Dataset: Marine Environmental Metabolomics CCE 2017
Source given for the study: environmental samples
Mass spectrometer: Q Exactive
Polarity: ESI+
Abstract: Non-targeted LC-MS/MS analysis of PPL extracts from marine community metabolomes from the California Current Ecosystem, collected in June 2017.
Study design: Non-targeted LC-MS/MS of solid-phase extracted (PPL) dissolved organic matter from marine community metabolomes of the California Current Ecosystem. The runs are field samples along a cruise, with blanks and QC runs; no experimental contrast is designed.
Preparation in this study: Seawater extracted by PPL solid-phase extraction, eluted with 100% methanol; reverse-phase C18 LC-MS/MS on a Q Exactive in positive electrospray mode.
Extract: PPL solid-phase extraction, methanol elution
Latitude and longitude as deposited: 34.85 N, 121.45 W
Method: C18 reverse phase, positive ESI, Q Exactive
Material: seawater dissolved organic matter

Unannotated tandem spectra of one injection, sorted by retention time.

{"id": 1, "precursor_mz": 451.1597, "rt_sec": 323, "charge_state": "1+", "productMz": [227.1072, 267.1032, 295.1309, 299.1266, 309.1097, 313.1061, 313.1415, 327.1205, 327.1582, 341.1367, 355.1156, 369.1327, 369.1719, 373.1259, 387.1400, 391.1373, 415.1266, 415.1849, 419.1292, 433.1392, 433.1899, 451.1555], "int": [12, 11, 12, 12, 11, 11, 12, 14, 12, 14, 11, 12, 13, 16, 20, 11, 11, 13, 15, 18, 13, 100]}

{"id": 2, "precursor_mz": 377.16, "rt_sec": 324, "productMz": [157.1015, 183.1173, 197.1333, 211.1117, 225.1277, 239.1070, 239.1431, 253.1229, 257.1173, 267.1381, 271.1330, 285.1126, 285.1483, 295.1328, 299.1277, 313.1431, 317.1397, 331.1547, 341.1395, 345.1410, 359.1501, 377.1616], "int": [16, 14, 13, 17, 15, 13, 13, 17, 13, 15, 22, 13, 19, 14, 21, 39, 17, 32, 21, 15, 48, 100]}

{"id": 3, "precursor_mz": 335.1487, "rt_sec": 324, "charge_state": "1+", "productMz": [145.1014, 157.1014, 159.1171, 171.1170, 173.0963, 183.1165, 187.1118, 201.0907, 201.1279, 211.1120, 215.1066, 225.1278, 229.1226, 243.1377, 257.1166, 271.1332, 275.1293, 289.1436, 299.1273, 299.1634, 317.1393, 335.1510], "int": [21, 23, 21, 22, 22, 26, 26, 23, 22, 25, 30, 21, 41, 35, 28, 49, 27, 53, 33, 22, 68, 100]}

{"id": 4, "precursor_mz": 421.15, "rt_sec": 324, "productMz": [253.1225, 269.1175, 283.1327, 297.1121, 297.1485, 311.1270, 311.1639, 315.1587, 325.1440, 329.1392, 339.1597, 343.1166, 343.1571, 357.1333, 357.1709, 375.1411, 375.1867, 385.1674, 389.1230, 403.1385, 403.1852, 421.1485], "int": [10, 13, 13, 11, 16, 13, 11, 12, 11, 12, 15, 12, 12, 18, 22, 19, 11, 15, 11, 17, 25, 100]}

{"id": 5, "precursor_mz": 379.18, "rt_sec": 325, "productMz": [199.1118, 227.1076, 241.1226, 255.1010, 255.1382, 269.1180, 269.1517, 273.1125, 273.1451, 287.1281, 297.1480, 301.1070, 301.1437, 315.1225, 315.1588, 333.1331, 333.1703, 343.1170, 343.1549, 361.1279, 361.1663, 379.1793], "int": [48, 47, 50, 44, 58, 50, 40, 49, 40, 59, 45, 40, 45, 69, 94, 65, 48, 39, 67, 80, 95, 100]}

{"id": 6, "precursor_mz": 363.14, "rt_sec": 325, "productMz": [157.1015, 171.1168, 211.1120, 215.1066, 225.1273, 229.1217, 239.1069, 243.1009, 253.1227, 257.1165, 271.1325, 285.1122, 299.1277, 299.1638, 303.1238, 317.1388, 317.1750, 327.1222, 327.1600, 345.1338, 345.1716, 363.1436], "int": [13, 13, 17, 15, 14, 17, 16, 13, 13, 22, 21, 21, 29, 23, 16, 32, 15, 14, 20, 32, 32, 100]}

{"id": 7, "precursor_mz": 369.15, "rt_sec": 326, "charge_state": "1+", "productMz": [109.0649, 173.0961, 189.0908, 199.1112, 203.1066, 217.0865, 217.1223, 227.1073, 231.1022, 231.1380, 245.1175, 259.1327, 263.1282, 273.1119, 287.1273, 291.1225, 305.1376, 319.1177, 323.1492, 333.1327, 351.1441, 369.1523], "int": [43, 46, 48, 44, 64, 42, 56, 55, 63, 47, 87, 66, 44, 69, 77, 76, 86, 46, 54, 95, 100, 63]}

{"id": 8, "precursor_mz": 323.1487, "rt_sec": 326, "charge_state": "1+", "productMz": [133.1014, 145.1010, 157.1012, 159.1169, 161.0959, 171.1168, 173.0964, 175.1121, 189.0910, 199.1116, 203.1069, 217.0863, 217.1220, 231.1008, 231.1379, 245.1172, 259.1326, 277.1432, 287.1273, 305.1385, 305.1751, 323.1517], "int": [27, 31, 31, 30, 27, 32, 34, 32, 41, 32, 42, 38, 46, 32, 49, 52, 72, 52, 36, 75, 29, 100]}

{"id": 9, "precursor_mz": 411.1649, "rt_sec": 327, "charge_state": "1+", "productMz": [215.1070, 227.1069, 229.1219, 241.1223, 245.1180, 255.1018, 259.1331, 269.1172, 273.1123, 287.1276, 301.1071, 301.1436, 315.1228, 319.1183, 329.1388, 333.1338, 347.1498, 351.1452, 365.1605, 375.1422, 393.1526, 411.1664], "int": [39, 61, 38, 43, 44, 41, 39, 52, 50, 74, 39, 53, 68, 42, 75, 57, 67, 38, 46, 61, 62, 100]}

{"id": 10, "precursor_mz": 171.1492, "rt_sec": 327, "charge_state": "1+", "productMz": [83.0856, 89.0710, 171.1492], "int": [11, 72, 100]}

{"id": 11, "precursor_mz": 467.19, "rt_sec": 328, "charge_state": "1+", "productMz": [123.0806, 215.1069, 227.1077, 239.1072, 241.1219, 265.1219, 269.1173, 283.1328, 311.1273, 315.1218, 325.1430, 343.1574, 353.1387, 371.1520, 375.1450, 385.1661, 389.1194, 403.1829, 413.1610, 431.1727, 447.3487, 449.1878], "int": [53, 54, 55, 62, 53, 60, 55, 53, 63, 52, 70, 56, 51, 93, 61, 82, 70, 77, 53, 77, 59, 100]}

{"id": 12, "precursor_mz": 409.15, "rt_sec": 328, "productMz": [213.1278, 215.1071, 239.1075, 243.1014, 257.1170, 271.1334, 285.1120, 285.1484, 299.1279, 299.1640, 303.1227, 313.1429, 317.1388, 327.1596, 331.1173, 345.1337, 345.1711, 363.1450, 373.1687, 391.1318, 391.1854, 409.1480], "int": [17, 18, 17, 18, 21, 19, 23, 19, 22, 17, 19, 20, 23, 22, 22, 29, 30, 25, 26, 35, 26, 100]}

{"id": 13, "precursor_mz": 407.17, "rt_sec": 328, "productMz": [201.0912, 227.1073, 241.1221, 255.1016, 255.1379, 269.1172, 283.1327, 287.1278, 297.1122, 297.1481, 301.1438, 311.1274, 315.1581, 325.1434, 329.1389, 343.1548, 347.1508, 361.1662, 371.1493, 375.1500, 389.1616, 407.1715], "int": [18, 17, 24, 17, 24, 25, 28, 19, 17, 25, 24, 20, 19, 25, 28, 47, 18, 31, 29, 26, 49, 100]}

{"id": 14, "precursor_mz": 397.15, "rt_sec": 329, "productMz": [215.1068, 227.1078, 229.1224, 245.1175, 259.0953, 273.1120, 291.1227, 301.1067, 301.1427, 315.1223, 315.1588, 319.1177, 333.1329, 333.1701, 337.1284, 351.1430, 361.1277, 361.1648, 365.1246, 379.1328, 379.1759, 397.1476], "int": [34, 35, 36, 43, 33, 50, 32, 42, 33, 32, 40, 48, 56, 33, 32, 40, 41, 45, 35, 49, 38, 100]}

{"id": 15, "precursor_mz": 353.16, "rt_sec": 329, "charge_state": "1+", "productMz": [159.1169, 173.0966, 177.0912, 187.1123, 201.1273, 215.1071, 229.1221, 233.1168, 243.1383, 247.1331, 257.1173, 261.1114, 261.1480, 271.1326, 275.1279, 289.1432, 293.1394, 307.1538, 317.1388, 335.1120, 335.1497, 353.1615], "int": [38, 46, 36, 53, 47, 53, 69, 41, 63, 50, 53, 40, 37, 57, 59, 93, 38, 60, 63, 37, 100, 94]}

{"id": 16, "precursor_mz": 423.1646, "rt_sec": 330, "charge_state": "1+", "productMz": [211.1121, 215.1069, 229.1222, 239.1080, 241.1230, 253.1240, 257.1178, 267.1013, 271.1327, 285.1122, 299.1276, 313.1434, 317.1389, 327.1228, 341.1382, 345.1345, 359.1496, 377.1609, 387.1393, 391.1411, 405.1530, 423.1646], "int": [17, 17, 16, 20, 19, 21, 20, 20, 23, 25, 30, 25, 29, 25, 25, 33, 39, 24, 19, 26, 44, 100]}

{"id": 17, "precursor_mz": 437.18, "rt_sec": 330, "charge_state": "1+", "productMz": [199.1116, 227.1072, 255.1389, 267.1384, 281.1169, 285.1124, 295.1320, 299.1270, 313.1429, 327.1599, 341.1393, 345.1346, 355.1543, 359.1514, 373.1268, 373.1673, 387.1456, 391.1830, 401.1602, 405.1618, 419.1292, 419.1763], "int": [47, 50, 46, 44, 45, 44, 59, 44, 74, 44, 58, 45, 70, 46, 43, 79, 54, 52, 76, 49, 40, 100]}

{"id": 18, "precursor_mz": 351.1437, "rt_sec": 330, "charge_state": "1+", "productMz": [157.1014, 171.1169, 185.0962, 199.1120, 203.1069, 217.1225, 227.1073, 231.1376, 241.1224, 245.1171, 259.1334, 273.1125, 287.1282, 287.1644, 291.1239, 305.1382, 315.1227, 315.1591, 319.1240, 333.1339, 333.1706, 351.1448], "int": [27, 31, 26, 33, 27, 28, 36, 25, 30, 47, 40, 35, 54, 31, 26, 52, 25, 30, 29, 58, 29, 100]}

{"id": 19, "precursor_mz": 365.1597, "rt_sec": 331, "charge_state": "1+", "productMz": [171.1171, 199.1118, 213.0917, 213.1277, 227.1072, 231.1019, 241.1224, 245.1169, 255.1381, 259.1331, 269.1169, 273.1130, 273.1484, 283.1325, 287.1278, 301.1432, 305.1395, 319.1543, 329.1383, 333.1385, 347.1498, 365.1602], "int": [21, 31, 20, 23, 26, 21, 35, 25, 36, 32, 23, 23, 28, 30, 39, 55, 25, 43, 40, 21, 70, 100]}

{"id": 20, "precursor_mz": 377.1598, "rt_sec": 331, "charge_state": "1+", "productMz": [157.1009, 211.1118, 215.1069, 225.1281, 227.1069, 229.1228, 239.1075, 253.1226, 257.1172, 267.1375, 271.1333, 285.1124, 285.1482, 295.1323, 299.1282, 313.1432, 317.1401, 331.1548, 341.1387, 359.1499, 359.1877, 377.1606], "int": [14, 17, 12, 19, 13, 14, 15, 16, 15, 16, 25, 14, 18, 15, 22, 44, 19, 35, 20, 41, 13, 100]}

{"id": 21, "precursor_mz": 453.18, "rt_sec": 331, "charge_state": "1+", "productMz": [109.0648, 123.0806, 157.1012, 211.1128, 215.1071, 227.1075, 241.1228, 269.1170, 283.1325, 311.1277, 315.1227, 329.1390, 343.1526, 357.1339, 371.1496, 375.1453, 389.1624, 417.1502, 421.1534, 435.1644, 447.3482, 453.1820], "int": [24, 25, 30, 26, 25, 28, 25, 30, 32, 36, 25, 31, 27, 42, 41, 32, 39, 32, 29, 64, 37, 100]}

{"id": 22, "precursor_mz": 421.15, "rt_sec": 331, "productMz": [185.0958, 227.1073, 241.1222, 253.1230, 255.1011, 269.1174, 283.1324, 297.1475, 315.1223, 315.1592, 325.1435, 329.1387, 339.1595, 343.1197, 343.1553, 357.1310, 357.1717, 375.1416, 385.1668, 403.1291, 403.1828, 421.1480], "int": [8, 8, 10, 9, 8, 12, 11, 12, 9, 8, 9, 8, 10, 11, 11, 8, 16, 12, 15, 15, 21, 100]}

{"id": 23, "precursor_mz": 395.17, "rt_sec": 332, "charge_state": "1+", "productMz": [96.0808, 157.1013, 211.1122, 229.1226, 243.1015, 253.1227, 257.1172, 271.1328, 285.1478, 289.1436, 299.1275, 303.1228, 303.1592, 313.1425, 317.1022, 317.1387, 331.1542, 349.1656, 359.1497, 363.1494, 377.1621, 395.1724], "int": [63, 38, 34, 37, 34, 36, 45, 64, 49, 38, 53, 36, 37, 61, 33, 59, 91, 48, 63, 34, 81, 100]}

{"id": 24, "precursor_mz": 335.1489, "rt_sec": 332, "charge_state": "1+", "productMz": [145.1014, 157.1012, 159.1168, 171.1168, 173.0963, 185.1325, 187.1118, 201.0906, 211.1119, 215.1072, 225.1282, 229.1225, 243.1379, 257.1170, 271.1327, 271.1687, 275.1283, 289.1435, 299.1276, 317.1388, 317.1751, 335.1499], "int": [16, 19, 17, 18, 21, 16, 18, 16, 20, 21, 19, 31, 37, 26, 48, 15, 25, 44, 26, 60, 19, 100]}

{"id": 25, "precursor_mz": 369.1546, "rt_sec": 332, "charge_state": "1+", "productMz": [185.0964, 187.1119, 189.0915, 199.1121, 203.1064, 217.1225, 227.1070, 231.1021, 231.1377, 245.1171, 259.1337, 263.1266, 273.1120, 277.1418, 287.1277, 291.1226, 305.1379, 319.1177, 323.1492, 333.1328, 351.1418, 369.1518], "int": [46, 42, 54, 43, 49, 47, 52, 64, 44, 85, 57, 38, 71, 44, 62, 81, 94, 39, 51, 74, 100, 68]}

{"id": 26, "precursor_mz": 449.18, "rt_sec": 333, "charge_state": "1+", "productMz": [95.0491, 109.0649, 237.1271, 265.1223, 283.1331, 297.1478, 325.1428, 329.1391, 339.1276, 339.1559, 343.1557, 353.1403, 367.1540, 371.1518, 385.1663, 389.1614, 403.1797, 413.1590, 417.1637, 431.1273, 431.1738, 447.3461], "int": [36, 37, 37, 37, 45, 47, 58, 38, 42, 44, 37, 48, 71, 43, 73, 36, 54, 64, 63, 36, 100, 53]}

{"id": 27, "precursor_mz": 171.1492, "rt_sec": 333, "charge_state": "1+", "productMz": [83.0856, 89.0710, 171.1493], "int": [11, 70, 100]}

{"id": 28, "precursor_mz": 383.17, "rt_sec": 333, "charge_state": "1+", "productMz": [173.0965, 199.1117, 203.1069, 217.0865, 217.1230, 227.1073, 231.1021, 231.1383, 245.1172, 259.0984, 259.1324, 273.1125, 287.1280, 291.1232, 301.1434, 305.1018, 305.1385, 319.1543, 329.1380, 347.1493, 365.1607, 383.1726], "int": [47, 48, 44, 43, 44, 53, 51, 47, 52, 44, 66, 51, 74, 55, 69, 43, 65, 100, 47, 71, 90, 51]}

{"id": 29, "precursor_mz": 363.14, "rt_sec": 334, "productMz": [171.1170, 187.1119, 211.1127, 215.1071, 225.1280, 229.1225, 239.1064, 239.1432, 253.1228, 257.1169, 271.1332, 285.1125, 285.1487, 299.1277, 299.1639, 303.1246, 317.1389, 317.1755, 327.1223, 327.1596, 345.1340, 345.1715], "int": [38, 35, 45, 48, 35, 43, 41, 37, 39, 67, 59, 49, 56, 76, 73, 51, 87, 45, 43, 49, 100, 87]}

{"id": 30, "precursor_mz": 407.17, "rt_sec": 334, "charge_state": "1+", "productMz": [227.1068, 241.1221, 255.1020, 255.1377, 269.1170, 269.1507, 283.1327, 287.1276, 297.1479, 301.1437, 311.1272, 315.1227, 315.1589, 325.1435, 329.1389, 343.1545, 347.1505, 361.1654, 371.1493, 375.1489, 389.1603, 407.1709], "int": [13, 15, 13, 17, 18, 15, 22, 13, 18, 18, 18, 15, 19, 19, 22, 32, 15, 25, 20, 16, 37, 100]}

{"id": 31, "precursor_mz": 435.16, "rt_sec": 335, "productMz": [237.1276, 267.1381, 269.1182, 283.1336, 293.1178, 297.1128, 297.1491, 311.1283, 325.1449, 339.1239, 343.1556, 353.1421, 353.1765, 357.1318, 371.1473, 375.1427, 389.1584, 399.1453, 399.1899, 403.1379, 417.1511, 435.1658], "int": [11, 8, 8, 11, 9, 8, 8, 14, 11, 9, 10, 8, 8, 11, 14, 9, 11, 10, 9, 8, 21, 100]}

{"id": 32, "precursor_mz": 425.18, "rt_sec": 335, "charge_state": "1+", "productMz": [227.1075, 241.1229, 255.1023, 255.1387, 269.1176, 273.1124, 283.1325, 287.1277, 301.1071, 301.1434, 315.1228, 315.1595, 329.1386, 343.1547, 347.1176, 347.1491, 361.1653, 375.1486, 389.1605, 393.1618, 407.1329, 407.1778], "int": [64, 73, 59, 60, 70, 63, 71, 75, 61, 74, 71, 67, 100, 89, 55, 78, 92, 56, 96, 62, 59, 79]}

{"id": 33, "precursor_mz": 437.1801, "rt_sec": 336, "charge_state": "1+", "productMz": [241.1231, 253.1228, 271.1328, 281.1169, 285.1484, 295.1324, 299.1280, 309.1487, 313.1437, 327.1599, 341.1392, 345.1337, 355.1548, 359.1493, 373.1668, 377.1626, 387.1472, 391.1335, 401.1587, 405.1639, 419.1306, 419.1758], "int": [43, 54, 43, 45, 43, 45, 45, 41, 69, 45, 62, 44, 44, 58, 84, 41, 41, 40, 72, 59, 40, 100]}

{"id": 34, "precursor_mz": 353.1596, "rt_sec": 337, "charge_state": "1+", "productMz": [157.1015, 159.1173, 173.0964, 175.1116, 187.1117, 189.0910, 201.0913, 215.1074, 229.1224, 233.1166, 243.1380, 247.1329, 257.1173, 261.1493, 271.1331, 275.1277, 289.1436, 293.1391, 307.1539, 317.1383, 335.1492, 353.1609], "int": [36, 39, 44, 35, 48, 36, 45, 52, 59, 36, 47, 42, 54, 34, 54, 57, 87, 36, 58, 93, 100, 85]}

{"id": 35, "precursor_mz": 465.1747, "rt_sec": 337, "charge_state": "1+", "productMz": [109.0651, 135.0802, 239.1063, 281.1164, 281.1525, 295.1319, 323.1276, 327.1213, 341.1388, 355.1552, 369.1329, 383.1455, 387.1434, 401.1609, 405.1581, 415.1395, 419.1696, 429.1452, 433.1540, 447.1615, 447.3459, 465.1773], "int": [12, 12, 13, 15, 12, 13, 12, 12, 18, 16, 18, 14, 17, 18, 12, 12, 16, 18, 15, 25, 18, 100]}

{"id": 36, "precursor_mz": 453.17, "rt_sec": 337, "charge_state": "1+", "productMz": [109.0648, 157.1012, 213.0916, 241.1226, 269.1169, 283.1329, 297.1120, 311.1271, 315.1226, 329.1381, 343.1551, 357.1337, 371.1479, 375.1448, 389.1588, 393.1559, 403.1376, 407.1770, 417.1500, 421.1532, 435.1651, 447.3469], "int": [58, 49, 52, 54, 74, 51, 65, 64, 58, 75, 53, 73, 53, 81, 71, 48, 56, 47, 64, 55, 100, 62]}

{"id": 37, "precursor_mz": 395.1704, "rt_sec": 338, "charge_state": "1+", "productMz": [215.1071, 225.1285, 229.1222, 243.1379, 257.1172, 271.1327, 285.1123, 285.1485, 289.1432, 299.1273, 303.1230, 303.1589, 313.1428, 317.1387, 331.1542, 335.1496, 345.1352, 349.1662, 359.1492, 363.1491, 377.1602, 395.1713], "int": [44, 37, 47, 46, 43, 64, 41, 46, 48, 53, 39, 40, 66, 71, 86, 39, 42, 47, 67, 42, 100, 93]}

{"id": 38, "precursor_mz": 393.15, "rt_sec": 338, "productMz": [211.1124, 227.1071, 241.1228, 255.1382, 269.1183, 283.1324, 287.1279, 297.1117, 301.1433, 311.1276, 315.1226, 315.1596, 329.1382, 329.1753, 333.1350, 347.1497, 357.1336, 357.1708, 361.1320, 375.1419, 375.1911, 393.1537], "int": [13, 14, 21, 14, 18, 19, 19, 17, 21, 13, 21, 14, 32, 17, 17, 24, 18, 15, 17, 37, 14, 100]}

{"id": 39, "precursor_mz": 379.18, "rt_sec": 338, "productMz": [213.1276, 227.1070, 241.1226, 255.1016, 255.1378, 269.1172, 269.1533, 273.1129, 273.1487, 283.1323, 287.1277, 297.1481, 301.1070, 301.1432, 315.1222, 315.1584, 333.1330, 333.1700, 343.1550, 361.1273, 361.1663, 379.1776], "int": [32, 37, 38, 31, 41, 35, 38, 36, 39, 30, 43, 40, 33, 45, 39, 69, 50, 37, 56, 49, 79, 100]}

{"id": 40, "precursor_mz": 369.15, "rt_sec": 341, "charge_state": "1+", "productMz": [157.1012, 159.1170, 175.1121, 187.1112, 189.0916, 199.1122, 203.1065, 217.1224, 227.1073, 231.1018, 245.1175, 259.1341, 273.1123, 277.1421, 287.1273, 291.1226, 305.1378, 323.1501, 333.1328, 333.1695, 351.1426, 369.1445], "int": [48, 53, 48, 47, 46, 56, 82, 58, 48, 63, 81, 67, 69, 50, 53, 64, 100, 62, 66, 47, 97, 50]}

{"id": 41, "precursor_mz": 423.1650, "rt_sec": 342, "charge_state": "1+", "productMz": [215.1073, 239.1076, 253.1231, 257.1172, 281.1169, 285.1120, 299.1280, 313.1428, 317.1383, 327.1230, 331.1546, 341.1409, 345.1346, 359.1492, 373.1276, 377.1603, 387.1394, 387.1886, 391.1417, 405.1507, 405.1956, 423.1680], "int": [16, 18, 20, 19, 19, 18, 23, 22, 22, 23, 19, 18, 29, 29, 19, 26, 26, 16, 23, 35, 17, 100]}

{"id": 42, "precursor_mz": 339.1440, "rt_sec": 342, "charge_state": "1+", "productMz": [159.1171, 173.0962, 177.0916, 187.1121, 201.0911, 215.1067, 219.1018, 229.1227, 233.1167, 243.1018, 247.1326, 261.1126, 275.1278, 275.1638, 279.1233, 293.1387, 303.1226, 303.1583, 307.1179, 321.1335, 321.1697, 339.1432], "int": [47, 57, 43, 51, 52, 79, 58, 47, 69, 50, 51, 71, 82, 54, 50, 71, 63, 47, 44, 92, 57, 100]}

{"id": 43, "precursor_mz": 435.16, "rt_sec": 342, "productMz": [211.1127, 241.1232, 255.1393, 269.1187, 283.1339, 297.1497, 311.1282, 311.1650, 325.1451, 329.1406, 339.1239, 343.1568, 357.1355, 371.1473, 371.1901, 375.1429, 389.1562, 399.1891, 403.1384, 417.1481, 417.2068, 435.1664], "int": [9, 10, 9, 10, 12, 9, 11, 9, 11, 12, 9, 9, 12, 15, 9, 9, 9, 9, 14, 22, 11, 100]}

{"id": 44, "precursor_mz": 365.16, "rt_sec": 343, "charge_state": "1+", "productMz": [157.1016, 171.1171, 199.1119, 213.0919, 213.1274, 217.1230, 227.1072, 231.1384, 241.1226, 245.1172, 255.1381, 259.1330, 269.1173, 273.1487, 283.1331, 287.1279, 301.1431, 305.1389, 319.1544, 329.1386, 347.1499, 365.1606], "int": [24, 27, 25, 21, 28, 21, 27, 26, 33, 23, 29, 34, 25, 29, 28, 37, 58, 29, 53, 37, 69, 100]}

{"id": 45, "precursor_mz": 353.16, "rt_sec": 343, "productMz": [157.1017, 159.1173, 171.1171, 173.0962, 187.1119, 215.1074, 229.1225, 233.1175, 243.1017, 243.1380, 247.1330, 257.1168, 261.1124, 261.1480, 271.1326, 275.1277, 289.1435, 293.1389, 307.1537, 317.1384, 335.1492, 353.1603], "int": [35, 40, 33, 43, 41, 53, 65, 32, 33, 40, 49, 52, 40, 40, 53, 64, 76, 38, 47, 67, 100, 84]}

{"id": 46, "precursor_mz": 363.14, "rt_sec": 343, "productMz": [157.1012, 173.0960, 183.1169, 211.1119, 225.1272, 229.1223, 239.1074, 243.1384, 257.1175, 257.1535, 271.1333, 285.1122, 285.1489, 299.1275, 299.1640, 303.1233, 317.1386, 317.1750, 327.1595, 345.1345, 345.1713, 363.1435], "int": [13, 13, 13, 15, 13, 18, 14, 16, 19, 14, 19, 17, 13, 24, 24, 17, 29, 15, 21, 28, 26, 100]}

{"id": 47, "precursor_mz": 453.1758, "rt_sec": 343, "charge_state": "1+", "productMz": [109.0649, 157.1013, 173.0961, 269.1200, 283.1323, 297.1114, 297.1423, 301.1430, 311.1274, 325.1440, 329.1387, 343.1549, 357.1343, 371.1475, 375.1453, 389.1582, 403.1394, 417.1509, 421.1518, 435.1613, 447.3478, 453.1797], "int": [26, 21, 25, 21, 30, 24, 25, 22, 29, 25, 33, 29, 40, 26, 32, 43, 24, 29, 27, 39, 30, 100]}

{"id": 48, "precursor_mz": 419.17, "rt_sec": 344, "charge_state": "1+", "productMz": [107.0856, 135.0808, 211.1123, 253.1227, 267.1378, 281.1162, 281.1536, 295.1327, 309.1483, 313.1433, 327.1596, 337.1437, 341.1394, 355.1543, 355.1913, 359.1505, 373.1657, 383.1437, 387.1465, 401.1586, 401.2002, 419.1707], "int": [8, 8, 9, 10, 12, 8, 8, 9, 12, 12, 15, 8, 11, 18, 10, 9, 16, 11, 13, 24, 8, 100]}

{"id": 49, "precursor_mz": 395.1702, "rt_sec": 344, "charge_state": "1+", "productMz": [173.0965, 215.1068, 225.1277, 243.1017, 243.1379, 253.1228, 257.1170, 271.1327, 285.1120, 285.1484, 289.1436, 299.1276, 303.1228, 303.1591, 313.1429, 317.1385, 331.1542, 349.1657, 359.1494, 363.1466, 377.1604, 395.1711], "int": [36, 50, 36, 35, 41, 37, 40, 65, 37, 51, 36, 57, 40, 39, 59, 64, 86, 49, 78, 37, 90, 100]}

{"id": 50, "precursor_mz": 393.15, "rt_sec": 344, "productMz": [157.1010, 171.1173, 227.1070, 241.1229, 255.1021, 255.1382, 269.1180, 269.1510, 283.1328, 287.1275, 301.1432, 315.1225, 329.1385, 329.1753, 333.1338, 347.1497, 357.1332, 357.1704, 361.1302, 375.1444, 375.1825, 393.1535], "int": [13, 12, 15, 17, 13, 13, 18, 13, 17, 17, 17, 21, 27, 15, 14, 24, 17, 16, 13, 29, 17, 100]}

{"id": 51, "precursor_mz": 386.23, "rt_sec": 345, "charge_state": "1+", "productMz": [189.0910, 190.1591, 203.1063, 217.1227, 231.1021, 243.1014, 245.1169, 263.1278, 273.1119, 277.1111, 277.1402, 291.1227, 305.1380, 309.1325, 319.1187, 323.1491, 333.1329, 333.1693, 337.1285, 351.1444, 369.1543, 386.2332], "int": [3, 49, 3, 4, 2, 3, 4, 3, 4, 3, 3, 6, 6, 3, 4, 7, 5, 3, 5, 13, 9, 100]}

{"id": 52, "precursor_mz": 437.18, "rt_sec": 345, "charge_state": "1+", "productMz": [173.0954, 199.1124, 239.1065, 253.1230, 267.1378, 271.1312, 281.1168, 285.1130, 295.1322, 299.1278, 313.1433, 327.1594, 331.1539, 341.1384, 355.1542, 359.1511, 373.1651, 387.1456, 391.1827, 401.1600, 405.1608, 419.1736], "int": [40, 38, 39, 58, 46, 38, 50, 39, 43, 64, 64, 56, 45, 70, 49, 63, 96, 40, 39, 73, 60, 100]}

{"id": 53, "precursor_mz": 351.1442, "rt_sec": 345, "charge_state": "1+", "productMz": [157.1015, 171.1170, 185.0965, 199.1119, 203.1069, 217.1220, 227.1074, 231.1022, 231.1377, 241.1222, 245.1170, 259.1332, 273.1125, 287.1280, 287.1642, 291.1230, 305.1381, 315.1224, 315.1588, 333.1331, 333.1704, 351.1435], "int": [26, 25, 21, 27, 22, 24, 32, 22, 21, 20, 35, 33, 36, 40, 33, 24, 38, 22, 28, 46, 46, 100]}

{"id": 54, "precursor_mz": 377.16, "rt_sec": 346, "productMz": [183.1171, 211.1124, 225.1271, 227.1069, 229.1221, 243.1377, 253.1229, 257.1171, 267.1378, 269.1540, 271.1333, 285.1486, 295.1330, 299.1283, 313.1430, 317.1402, 331.1542, 341.1385, 345.1411, 359.1497, 359.1875, 377.1605], "int": [13, 16, 12, 12, 12, 12, 17, 27, 14, 12, 16, 19, 13, 17, 30, 16, 28, 16, 14, 41, 14, 100]}

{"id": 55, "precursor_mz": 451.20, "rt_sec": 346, "productMz": [109.0647, 229.1223, 239.1071, 267.1364, 281.1151, 295.1309, 309.1459, 313.1412, 327.1204, 341.1373, 355.1521, 359.1467, 369.1674, 373.1237, 373.1705, 387.1868, 405.1479, 415.1786, 419.1284, 433.1342, 433.1851, 447.3481], "int": [74, 68, 69, 84, 84, 88, 73, 76, 81, 72, 87, 74, 94, 91, 67, 96, 72, 97, 100, 87, 92, 69]}

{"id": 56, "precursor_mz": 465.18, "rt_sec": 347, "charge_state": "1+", "productMz": [135.0805, 229.1227, 253.1221, 267.1382, 295.1326, 309.1122, 309.1485, 323.1281, 327.1271, 327.1544, 341.1386, 355.1548, 369.1310, 383.1448, 387.1420, 401.1579, 405.1547, 419.1746, 433.1460, 447.1588, 447.3509, 465.1781], "int": [9, 10, 12, 9, 11, 12, 9, 13, 11, 10, 12, 14, 13, 11, 12, 15, 11, 10, 11, 17, 10, 100]}

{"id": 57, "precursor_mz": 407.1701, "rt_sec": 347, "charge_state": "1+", "productMz": [211.1120, 227.1083, 237.1262, 241.1235, 255.1377, 269.1177, 269.1512, 283.1327, 297.1482, 301.1431, 311.1275, 315.1227, 315.1589, 325.1441, 329.1393, 343.1543, 347.1504, 361.1652, 371.1490, 375.1476, 389.1602, 407.1697], "int": [13, 13, 13, 16, 20, 18, 14, 22, 22, 20, 18, 13, 19, 19, 25, 31, 18, 21, 18, 16, 35, 100]}

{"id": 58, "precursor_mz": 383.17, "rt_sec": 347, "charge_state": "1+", "productMz": [189.0912, 203.1063, 217.1225, 227.1074, 231.1017, 231.1383, 241.1234, 245.1169, 259.1331, 273.1121, 273.1466, 287.1274, 291.1228, 301.1435, 305.1017, 305.1382, 319.1542, 333.1333, 337.1627, 347.1498, 365.1605, 383.1718], "int": [47, 47, 55, 52, 54, 49, 55, 63, 72, 48, 57, 76, 53, 65, 46, 81, 92, 50, 46, 76, 100, 46]}

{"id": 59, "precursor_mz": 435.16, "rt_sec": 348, "productMz": [255.1383, 265.1236, 267.1378, 283.1325, 297.1479, 311.1273, 311.1637, 325.1434, 329.1397, 353.1391, 353.1756, 357.1332, 357.1725, 371.1468, 371.1923, 389.1598, 399.1339, 399.1877, 403.1387, 417.1501, 417.1971, 435.1637], "int": [9, 9, 8, 11, 11, 10, 8, 9, 9, 8, 9, 12, 8, 11, 10, 13, 8, 12, 9, 20, 8, 100]}

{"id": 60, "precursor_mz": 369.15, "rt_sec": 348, "productMz": [157.1012, 185.0965, 187.1120, 199.1119, 203.1063, 217.1225, 227.1073, 231.1021, 231.1381, 245.1177, 259.1328, 263.1275, 273.1119, 277.1431, 291.1226, 305.1378, 309.1896, 319.1172, 323.1486, 333.1329, 337.1292, 351.1443], "int": [44, 42, 44, 50, 61, 56, 47, 66, 44, 86, 48, 43, 77, 44, 75, 87, 100, 42, 44, 70, 42, 76]}
